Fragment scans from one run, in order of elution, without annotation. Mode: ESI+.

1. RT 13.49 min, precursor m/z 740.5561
strong (>30%): 740.5539
medium (5-30%): 738.5898 738.5615 738.5189 603.5532 603.5202 575.5019 354.2495 295.1671 218.1100 217.1011 184.2008 184.0722 172.1160 164.0091 150.1230 147.1196 146.9784 145.9959 120.9637 109.1023 97.1037

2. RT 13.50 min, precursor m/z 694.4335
strong (>30%): 694.4297 424.1392
medium (5-30%): 692.3264 691.5950 691.4484 650.3266 650.1844 579.7806 551.5052 495.5649 426.1383 425.1422 396.1389 321.2860 309.2858 302.1108 286.0327 257.2645 226.9507 186.1290 172.1161 150.1308

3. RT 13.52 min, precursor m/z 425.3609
strong (>30%): 425.3600 288.0303
medium (5-30%): 423.3759 423.3267 423.2098 405.3751 405.3471 384.1471 382.1535 368.1872 363.1333 286.0378 245.1902 241.2021 226.9447 215.1749 174.1060 173.1174 172.1173 147.1172 131.0852 129.1420

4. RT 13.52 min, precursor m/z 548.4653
strong (>30%): 548.4644 546.4975 546.3755 485.1086 347.1418 344.0329 196.1100 150.1282
medium (5-30%): 546.4344 490.2728 479.3485 396.2313 342.0349 271.2377 254.8728 243.0695 236.0555 225.0061 177.9664 143.0826 137.1348 129.0516

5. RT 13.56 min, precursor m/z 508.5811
strong (>30%): 508.5766
medium (5-30%): 464.3539 441.2939 284.2938 256.2652
weak (<5%): 506.4807 506.4522 506.3034 492.5575 465.3535 463.3687 454.2359 442.3051 340.3570 315.1621 311.2877 283.2666 270.3090 256.2975 185.1340 150.1279 102.0967

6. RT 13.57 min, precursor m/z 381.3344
strong (>30%): 381.3317
medium (5-30%): 379.3038 364.2115 355.2243 351.1923 319.2241 293.1330 265.1837 243.9423 200.8597 183.0225 175.0423 168.9998 145.1014
weak (<5%): 378.3303 376.1348 367.1991 363.2133 362.2846 342.2210 274.1117 264.2544

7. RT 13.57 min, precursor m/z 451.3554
strong (>30%): 451.3547 449.3373
medium (5-30%): 449.3803 448.4056 448.3728 413.2707 412.1325 405.3217 382.3046 357.1625 312.2963 297.1641 287.0622 278.1961 265.9556 248.2100 227.2238 216.1395 187.1133 173.0741 165.0185 159.1180

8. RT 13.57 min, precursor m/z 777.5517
strong (>30%): 777.5408 775.5352 774.5317 184.0724 150.1299
medium (5-30%): 775.6478 773.6044 731.4898 719.4829 573.0677 521.3114 497.2994 341.0917 307.3046 290.1761 270.9544 267.1871 217.1166 173.1191 136.1137 124.9319 119.0827

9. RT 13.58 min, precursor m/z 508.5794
strong (>30%): 508.5798
medium (5-30%): 506.4729 442.2982 441.2978 284.2929 256.2970 256.2605
weak (<5%): 505.4950 505.4479 466.5076 464.3629 463.3983 462.1890 381.3348 326.3534 311.2066 283.2628 272.9824 240.2664 182.1053 116.0486 102.0986

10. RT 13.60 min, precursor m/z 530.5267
strong (>30%): 530.5267
medium (5-30%): 528.5640 528.4348 528.3574 528.2889 527.5503 527.4501 527.3928 527.3447 505.3518 488.4695 465.4035 444.9813 442.3152 440.1540 362.3411 359.3054 327.2420 243.9421 204.0850 150.1287 149.1275

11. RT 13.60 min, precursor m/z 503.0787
strong (>30%): 464.3582 463.3537
medium (5-30%): 501.5138 501.4081 501.3500 500.5148 500.4823 500.4213 500.2641 465.4033 462.3363 461.3357 461.1582 459.3193 457.2815 437.2358 372.1461 341.1867 282.2668 280.8942 261.1316 172.1157

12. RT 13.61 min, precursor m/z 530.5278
strong (>30%): 530.5250
medium (5-30%): 528.5325 528.4421 492.3324 491.3526 490.4090 489.3122 463.3571 462.3385 363.3492 330.2549 310.3153 310.1856 270.1715 226.9445 225.1194 204.0905 189.1001 172.1158 150.1249 136.1088 113.1088

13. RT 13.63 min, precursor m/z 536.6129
strong (>30%): 536.6103
medium (5-30%): 534.5005 498.3716 496.2969 495.0032 493.4410 473.1115 392.3542 334.1506 334.0596 310.2732 300.2870 297.1739 284.2898 282.2797 274.2200 270.3089 226.9445 217.1439 216.1362 172.1210 151.1392

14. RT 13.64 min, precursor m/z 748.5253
strong (>30%): 748.5229 746.8427 605.5434 603.5339 184.0720
medium (5-30%): 746.5755 746.5665 745.8351 709.4996 709.3668 705.4711 611.5336 606.5508 589.5668 244.0756 185.9918 151.1490 150.1285 135.1145 124.9361 120.9649 109.0980

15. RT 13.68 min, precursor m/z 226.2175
strong (>30%): 226.2173
medium (5-30%): 187.9826 184.2170 184.1711 167.1446 166.1657 165.1616 158.9648 128.1398
weak (<5%): 202.0262 178.9661

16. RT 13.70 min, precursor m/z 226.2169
strong (>30%): 226.2154
medium (5-30%): 224.2070 210.1740 197.1031 193.1555 184.0979 183.1136 181.0887 167.0659 166.1552 161.9696 158.9696 158.0950 157.0782 143.9575 143.1634 142.1555 130.9529 128.1396 114.9598 112.1161 100.1114

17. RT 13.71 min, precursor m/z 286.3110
strong (>30%): 286.3091
medium (5-30%): 284.2914 268.3020 243.1343 240.2384 240.1736 239.1384 239.0830 237.8476 215.8904 207.1325 158.9595
weak (<5%): 133.0841

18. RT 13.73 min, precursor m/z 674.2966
strong (>30%): 674.2918 314.0651
medium (5-30%): 672.6442 671.5361 524.5989 470.3019 346.0452 345.3680 317.0581 316.0613 315.0690 282.0942 259.1046 250.1221 218.9276 210.1203 210.0914 174.1032 172.1131 156.1393 150.1268 116.0549

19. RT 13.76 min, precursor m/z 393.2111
strong (>30%): 393.2076
medium (5-30%): 391.2744 391.2107 365.2107 226.9477 197.9732 167.9921 158.9647 150.0243
weak (<5%): 391.3735 337.1589 255.9255 201.0937 199.9664 149.0255 124.1145

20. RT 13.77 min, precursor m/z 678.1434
strong (>30%): 678.1353 379.1488 237.9796 206.0086 150.1274 116.0521
medium (5-30%): 676.5259 676.2884 675.2955 545.1493 506.9913 442.1685 441.2980 406.9431 322.2411 320.0135 301.9068 282.0998 184.0742 172.1150 156.1367 152.1121

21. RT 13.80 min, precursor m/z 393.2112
strong (>30%): 393.2101
medium (5-30%): 391.3142 391.1969 338.1751 265.1993 255.1108 251.1844 197.9730 175.0340 173.0726 171.1159 169.0511 158.9632 133.9879 107.9680
weak (<5%): 391.2785 350.1555 231.0492

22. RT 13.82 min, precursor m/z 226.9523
strong (>30%): 225.1411 211.1186 209.1194 197.1032 195.0910 185.2113 184.9740 184.8819 184.0980 170.1580 167.0672 158.9647 151.1270 144.9550 143.9742 128.9633 128.1419 90.9764

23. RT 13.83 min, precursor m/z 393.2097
strong (>30%): 393.2089
medium (5-30%): 391.2906 391.2153 391.1882 378.3219 378.1748 375.2932 369.3066 360.1998 355.2088 257.2196 244.9625 244.2280 226.9519
weak (<5%): 389.7764 354.8450 326.9430

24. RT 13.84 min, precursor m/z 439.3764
strong (>30%): 439.3746
medium (5-30%): 437.3395 437.2359 396.1205 393.3526 315.1549 222.0901 107.9640
weak (<5%): 437.1156 436.3887 436.3462 381.3905 371.2141 356.1700 354.9729 335.2797 282.2838 280.0946 261.1254 220.9290 216.9197 161.0997

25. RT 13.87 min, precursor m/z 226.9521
strong (>30%): 225.1442 211.1333 210.1138 197.1090 184.2049 171.0914 167.1472 158.9612 142.1581 128.1443 115.9780 111.0861 97.0998 90.9731

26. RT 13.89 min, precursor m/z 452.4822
strong (>30%): 452.4820
medium (5-30%): 450.4033 433.3788 368.3782 338.1903 326.9110 284.2952 256.2621 242.2728 229.2369 228.2329 227.0827 226.9519
weak (<5%): 450.3218 449.3161 409.3419 408.3257 405.3191 323.2474 155.1364 149.1325 109.1065

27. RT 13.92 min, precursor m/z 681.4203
strong (>30%): 681.4171 151.1331 150.1274
medium (5-30%): 679.5688 678.6174 678.2308 614.5004 474.9448 382.1533 381.1347 345.1624 328.0670 325.0710 297.2736 271.0044 226.9491 173.0801 172.1156 161.1303 147.1135 136.1129 135.1045

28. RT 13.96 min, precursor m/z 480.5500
strong (>30%): 480.5504
medium (5-30%): 478.4917 478.4364 478.3333 455.3691 443.1866 441.3193 437.3571 434.4112 433.3831 326.3428 311.3107 310.3102 309.1564 287.2341 246.1292 242.2454 240.2261 212.1119 172.1127 150.1209 149.1325

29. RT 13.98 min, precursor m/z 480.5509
strong (>30%): 480.5483
medium (5-30%): 478.9221 478.5327 478.4390 478.3422 478.3159 477.2990 463.3456 460.2065 443.3293 441.1377 437.3323 435.3634 418.4255 347.0425 312.2928 311.3087 255.2036 243.2466 240.2307 228.2709 210.1312

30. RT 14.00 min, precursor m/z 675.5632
strong (>30%): 675.5621 150.1257
medium (5-30%): 672.6472 672.5230 662.5490 637.5599 637.5197 632.4595 604.5316 537.5375 437.8900 366.2690 314.2899 252.8752 196.1128 189.1414 173.0782 136.1090 123.0769 119.0848 116.0499 108.0840

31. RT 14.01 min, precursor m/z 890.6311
strong (>30%): 823.6453 822.6417
medium (5-30%): 888.7318 887.7095 844.6293 825.6902 824.7143 737.8877 484.1800 464.9875 406.2733 362.2201 308.0620 256.0612 232.1157 226.9517 220.0867 192.1807 172.1186 158.9628 150.1230 104.9905

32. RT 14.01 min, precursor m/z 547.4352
strong (>30%): 547.4319 545.4900 150.1264
medium (5-30%): 545.5648 544.4901 544.4575 544.2719 504.4443 502.3323 488.3975 427.3792 401.0035 379.3218 378.3224 361.3078 315.1231 305.3087 287.2340 196.1100 165.9580 136.1136 116.0530

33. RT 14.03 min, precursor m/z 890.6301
strong (>30%): 823.6415 822.6374
medium (5-30%): 888.7147 828.6636 825.6544 824.6478 823.1127 726.3207 614.3672 379.2092 374.1531 355.8882 320.1845 294.9429 253.1599 233.1172 226.9473 192.1475 172.1185 158.9657 148.1207 146.9820

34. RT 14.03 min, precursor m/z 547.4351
strong (>30%): 547.4343 545.4929 545.4298 545.3714 544.4918 531.3812 508.5431 505.3653 503.4318 481.3506 410.8590 344.1932 340.1731 337.1589 315.1512 308.2924 282.3071 231.2038 173.0781 151.1344 150.1272 136.1159

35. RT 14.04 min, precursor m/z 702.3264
strong (>30%): 563.5372 150.1273
medium (5-30%): 702.3233 700.4978 698.6260 698.4296 564.5500 520.5104 461.3252 445.9852 445.3443 430.9270 424.3118 310.3015 283.2813 266.2735 264.2664 226.9501 151.1302 136.1124 135.1027 93.8793

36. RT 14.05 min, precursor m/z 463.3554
strong (>30%): 463.3536 461.3388 460.3898
medium (5-30%): 461.3847 460.4581 446.3827 407.4094 397.3533 393.2421 373.7723 342.9023 259.9112 242.2830 226.9509 214.2505 199.0585 195.0579 180.9631 179.1099 174.0824 172.1160 167.9973

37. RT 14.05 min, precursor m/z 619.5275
strong (>30%): 617.4736 616.5754 616.4747 575.4213 541.0019 540.0130 477.9924 455.9854 413.9876 393.9831 393.9529 309.9547 227.9322 172.1151 150.1261 90.9788
medium (5-30%): 558.0292 352.9381 302.2181 297.2154 282.2789 135.1055

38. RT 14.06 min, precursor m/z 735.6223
strong (>30%): 735.6219 733.5550 732.5511 173.0816 150.1284
medium (5-30%): 733.5994 732.8290 732.6215 668.5963 591.5695 590.5707 563.5109 477.3334 429.3776 308.2087 244.0778 226.8788 217.1178 184.0732 172.1184 151.1344 140.1507

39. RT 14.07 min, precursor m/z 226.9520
strong (>30%): 225.1435 201.1305 186.1155 169.0722 168.0670 163.1396 158.9573 149.1349 142.1202 131.0716 114.9549

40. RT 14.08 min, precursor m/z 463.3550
strong (>30%): 463.3536 461.3362
medium (5-30%): 461.3900 461.2400 460.3723 451.8297 421.2349 419.3417 398.3855 393.2185 363.2776 285.1668 274.2270 270.3126 242.2859 237.1671 226.9512 221.1006 173.1227 167.9926 143.0851 129.9848

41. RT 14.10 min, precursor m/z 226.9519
strong (>30%): 225.1345 224.2068 209.1081 183.0918 171.0940 170.0802 168.1366 167.1829 167.1420 166.1580 158.9698 158.0802 155.1662 143.9576 142.1581 124.1168 95.0826
medium (5-30%): 184.2089

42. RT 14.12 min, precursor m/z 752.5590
strong (>30%): 752.5583 711.3798 710.3824 709.3805 150.1247
medium (5-30%): 750.5657 749.5752 749.5323 748.5229 712.3801 695.3430 619.5367 617.4022 570.8451 551.2684 496.3555 453.2228 425.0382 362.9365 164.0066 151.1293 118.0490

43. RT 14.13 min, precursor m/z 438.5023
strong (>30%): 438.5022
medium (5-30%): 436.4004 436.2550 436.2135 421.3477 420.3410 403.3385 381.3091 372.9726 343.2085 337.3749 294.1255 284.3005 282.3141 267.3043 250.1672 227.2478 213.1625 172.1736 169.9942 150.1258 137.1326

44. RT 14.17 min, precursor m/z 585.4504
strong (>30%): 585.4457
medium (5-30%): 582.5839 529.3867 173.0782 150.1267
weak (<5%): 583.6053 583.5242 583.3322 582.3905 546.4471 544.2501 511.3717 421.3737 334.1669 315.1902 276.1053 254.9841 239.1572 176.9881 175.1133 151.1170 116.0536

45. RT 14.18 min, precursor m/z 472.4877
strong (>30%): 472.4854 470.4746
medium (5-30%): 470.3832 470.0954 434.3157 433.1758 389.2976 385.1894 336.9264 270.9804 268.9694 265.9425 226.9610 220.2107 217.1089 200.9510 191.0952 182.0061 141.0687 137.0975 135.0014 116.0552

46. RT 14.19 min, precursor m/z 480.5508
strong (>30%): 480.5486
medium (5-30%): 478.4370 477.4967 242.2790 172.1148 116.0499
weak (<5%): 478.5560 478.3502 441.2948 311.3121 301.9864 286.3127 270.3093 257.2246 256.2981 231.2463 231.2070 226.9545 170.9847 135.1170 133.1027 128.1534

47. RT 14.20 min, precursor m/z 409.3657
strong (>30%): 409.3633
medium (5-30%): 394.3994 389.9576 364.9257 361.1641 270.9733 267.2099 255.1999 243.9360 240.0691 202.9891 201.1644 176.0706 175.1080 136.0068
weak (<5%): 407.3453 407.2567 364.3253 264.1702 254.2759 177.1629 177.1258

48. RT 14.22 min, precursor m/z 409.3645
strong (>30%): 409.3634
medium (5-30%): 407.3092 407.2811 407.2007 393.3568 391.3227 374.1189 340.3130 323.2512 322.2501 313.0564 308.2264 301.3160 271.9775 271.0560 269.2242 268.0336 237.1120 227.0229 189.1607 183.1140 90.9789

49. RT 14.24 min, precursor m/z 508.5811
strong (>30%): 508.5795
medium (5-30%): 506.5561 506.4729 505.5092 505.4292 490.5356 470.3342 464.9576 463.3912 284.3392 266.2770 256.2985 200.9512 120.0772
weak (<5%): 489.4207 471.3495 396.3623 265.9686 264.2641 216.9273 136.1137 135.1009

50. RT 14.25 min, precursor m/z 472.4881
strong (>30%): 472.4836
medium (5-30%): 470.4739 470.3707 469.3666 433.3511 424.3901 414.4129 395.4001 336.9212 321.2041 270.9718 265.9649 220.0809 200.9493 197.9734 184.8849 172.1154 158.9623 142.0728 135.0041 132.9903 116.0530

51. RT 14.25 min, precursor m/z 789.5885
strong (>30%): 789.5828 787.5984 226.9516 150.1275
medium (5-30%): 786.6367 786.5453 785.6533 748.5546 724.5006 723.5542 723.5008 699.6141 568.9113 566.9004 505.3478 430.9081 393.2896 338.2125 309.9969 217.1070 185.0773 173.1175

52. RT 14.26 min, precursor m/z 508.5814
strong (>30%): 508.5804
medium (5-30%): 506.5639 506.4661 505.5200 505.4456 467.1902 423.3126 381.3208 308.3301 298.3249 256.2985 256.2666 254.2444 239.9675 186.1264 150.9365 97.1058 97.0077
weak (<5%): 468.6858 468.2076 244.2906 116.0488

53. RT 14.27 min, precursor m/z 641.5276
strong (>30%): 641.5201 599.4756 150.1270
medium (5-30%): 639.5342 638.5480 624.4971 600.4792 598.4637 597.4599 440.9207 401.3545 359.2233 338.3478 318.0119 299.1194 283.2612 282.3108 173.1133 161.1327 136.1182 135.1051 123.0416

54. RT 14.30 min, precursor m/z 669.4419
strong (>30%): 669.4412 150.1257
medium (5-30%): 667.5345 667.4430 631.4730 518.1068 503.3346 367.2679 362.9214 349.1888 311.9588 311.2948 261.1275 259.0658 189.1333 186.9963 173.0761 172.1139 158.9628 151.1327 136.1099 135.1009

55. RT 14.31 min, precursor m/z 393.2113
strong (>30%): 393.2099
medium (5-30%): 391.3935 391.2180 378.3147 376.2080 365.2224 354.9767 348.1741 332.9734 329.2578 329.0087 312.3166 295.2835 269.9691 256.2187 226.9538 172.1187 158.9624 142.1249 130.1618 126.0332 100.0717

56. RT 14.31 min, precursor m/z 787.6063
strong (>30%): 787.5985
medium (5-30%): 785.9996 784.5858 783.5729 719.5590 719.5201 581.5313 563.3284 506.1354 505.3164 430.9114 421.1818 377.2307 357.2151 337.2798 296.2145 283.2444 192.0897 184.0746 173.0808 172.1134 136.1136

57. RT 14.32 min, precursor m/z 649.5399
strong (>30%): 647.4519 150.1271
medium (5-30%): 649.5386 647.5317 646.6135 646.5049 632.6271 609.5051 523.4153 498.9198 463.3325 440.3464 364.3329 339.2519 324.3649 270.9740 264.2659 158.1028 152.1295 151.1291 146.9146 135.1009

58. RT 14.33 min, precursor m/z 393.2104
strong (>30%): 393.2092
medium (5-30%): 391.2360 391.1924 368.0652 355.2693 313.3240 312.3251 279.1828 265.9672 261.1319 226.9557 184.8849 179.9953 175.0317 173.0782 172.1160 167.0314 158.9611 150.1282 129.9939
weak (<5%): 391.1572 351.4048

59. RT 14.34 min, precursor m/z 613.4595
strong (>30%): 613.4579 611.4948 611.4396 150.1303
medium (5-30%): 611.5338 610.6292 610.5233 610.4375 571.4679 554.4549 336.1513 313.3240 312.3235 310.3071 270.9819 192.0648 151.1345 136.1149 135.0029 134.0988 107.9682 102.0886

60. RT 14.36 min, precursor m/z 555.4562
strong (>30%): 555.4551
medium (5-30%): 553.6092 553.5452 553.4645 553.4150 553.2795 552.6074 552.5487 513.4107 464.5123 420.8866 381.3402 353.1793 256.2665 216.9185 215.1283 175.1134 167.9948 158.9674 116.0509 113.1301 95.0846

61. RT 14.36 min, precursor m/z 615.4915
strong (>30%): 615.4919 613.4577 150.1269
medium (5-30%): 613.5382 612.9184 612.5460 612.4550 577.5023 577.2933 572.4893 354.8869 345.1810 313.3347 312.3244 272.9761 216.9207 173.0775 136.1108 135.1043 128.1422 122.0898 116.0509

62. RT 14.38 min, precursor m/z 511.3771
strong (>30%): 509.5802 508.5807
medium (5-30%): 511.3765 509.4879 509.3803 508.2637 493.5262 487.3471 473.3807 447.3568 442.9186 382.3279 270.2767 264.2710 261.1256 256.2602 254.2727 240.2760 239.9675 217.1032 185.8957 135.0038

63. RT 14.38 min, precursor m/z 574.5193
strong (>30%): 574.5184 572.5159 150.1305
medium (5-30%): 571.5081 571.4667 533.3768 531.4474 531.3770 530.4377 527.4207 505.4328 489.4494 466.3709 461.8943 332.2076 320.0068 226.9446 211.1478 211.0553 172.1135 136.1079 119.0848

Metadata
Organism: Actinomyces sp. XH001
Instrument: maXis
This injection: material: biofilm extract
Data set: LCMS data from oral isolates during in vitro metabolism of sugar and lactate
